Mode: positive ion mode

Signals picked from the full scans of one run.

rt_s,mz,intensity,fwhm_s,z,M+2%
247,447.097,1.0e1,5,-,-
248,113.966,4.4e1,6,-,-
248,448.095,3.3e1,3,-,-
248,151.039,2.6e1,3,-,-
248,186.959,2.5e1,6,-,-
248,145.927,1.0e1,4,-,-
249,154.986,1.0e1,4,-,-
249,603.122,2.6e1,4,-,-
249,331.548,1.6e1,4,-,-
249,110.019,1.0e1,6,-,-
249,582.600,1.0e1,3,-,-
250,591.605,4.0e1,3,-,-
250,330.547,3.8e1,5,-,-
250,1185.228,2.8e1,3,-,-
250,310.037,2.5e1,3,-,-
250,531.586,9.1e0,2,-,-
250,1152.282,5.2e1,3,-,-
250,592.110,4.9e1,3,-,-
250,566.360,4.3e1,4,-,-
250,659.091,2.4e1,5,-,-
250,584.110,2.3e1,4,-,-
250,445.113,1.9e1,3,-,-
252,114.968,9.1e0,12,-,-
253,111.017,3.0e1,6,-,-
253,159.961,1.6e1,3,-,-
253,145.931,1.3e1,4,-,-
254,110.016,1.1e1,8,-,-
255,610.262,1.9e1,4,-,-
257,325.036,2.3e1,3,-,-
257,648.578,1.7e1,3,-,-
257,647.076,1.1e1,3,-,-
257,651.083,4.2e1,3,-,-
257,326.045,1.2e1,4,-,-
258,1245.252,3.3e1,3,-,-
258,633.113,2.8e1,3,-,-
258,141.961,3.5e1,23,-,-
259,279.167,1.7e1,3,-,-
259,112.957,1.1e1,4,-,-
260,111.984,1.9e1,10,-,-
260,145.932,1.2e1,4,-,-
260,154.992,1.1e1,3,-,-
261,579.166,2.1e1,3,-,-
261,115.966,1.7e1,4,-,-
262,111.988,1.6e1,6,-,-
262,741.194,3.7e1,3,-,-
263,395.092,5.0e1,3,-,-
263,566.165,4.3e1,5,-,-
263,597.172,2.5e1,4,-,-
263,197.081,2.0e1,3,-,-
264,337.049,1.3e1,3,-,-
264,110.017,1.0e1,9,-,-
264,664.074,2.2e1,6,-,-
264,755.186,2.1e1,3,-,-
265,623.126,4.3e1,2,-,-
265,1271.298,1.8e1,3,-,-
265,1303.267,3.7e1,3,-,-
265,559.051,2.8e1,2,-,-
265,759.565,9.1e0,3,-,-
266,840.115,2.2e1,2,-,-
266,177.055,1.3e1,4,-,-
266,156.964,9.1e0,5,-,-
268,145.929,1.0e1,5,-,-
268,171.992,1.0e1,6,-,-
270,113.967,5.0e1,4,-,-
270,141.959,3.5e1,10,-,-
270,736.748,1.4e1,4,3,-
271,159.963,1.0e1,22,-,-
271,715.124,3.4e1,4,-,-
271,705.127,1.2e1,2,-,-
272,186.959,4.2e1,12,-,-
272,596.160,2.6e1,6,-,-
272,777.088,1.2e1,2,-,-
273,564.355,1.5e1,5,-,-
274,757.186,5.1e1,4,-,-
274,110.018,1.2e1,7,-,-
275,169.979,1.4e1,9,-,-
275,112.960,1.3e1,6,-,-
276,128.952,5.4e1,30,-,-
276,169.984,1.1e1,6,-,-
276,186.957,3.6e1,9,-,-
276,111.985,2.0e1,3,-,-
276,577.147,1.8e1,4,-,-
277,100.508,9.1e0,5,-,-
277,461.766,2.1e1,3,-,-
277,285.172,1.2e1,3,-,-
278,347.163,4.8e1,3,-,-
278,112.016,1.3e1,3,-,-
278,611.164,1.0e1,4,-,-
279,193.084,1.0e1,3,-,-
279,669.161,5.0e1,2,-,-
279,521.195,4.3e1,3,-,-
279,154.982,1.5e1,8,-,-
280,559.161,2.3e1,3,-,-
280,594.157,1.4e1,4,-,-
280,788.211,1.2e1,4,-,-
280,169.975,9.5e0,4,-,-
281,165.053,2.7e1,4,-,-
281,182.987,9.3e0,6,-,-
281,303.048,3.4e1,3,-,-
281,141.958,3.0e1,8,-,-
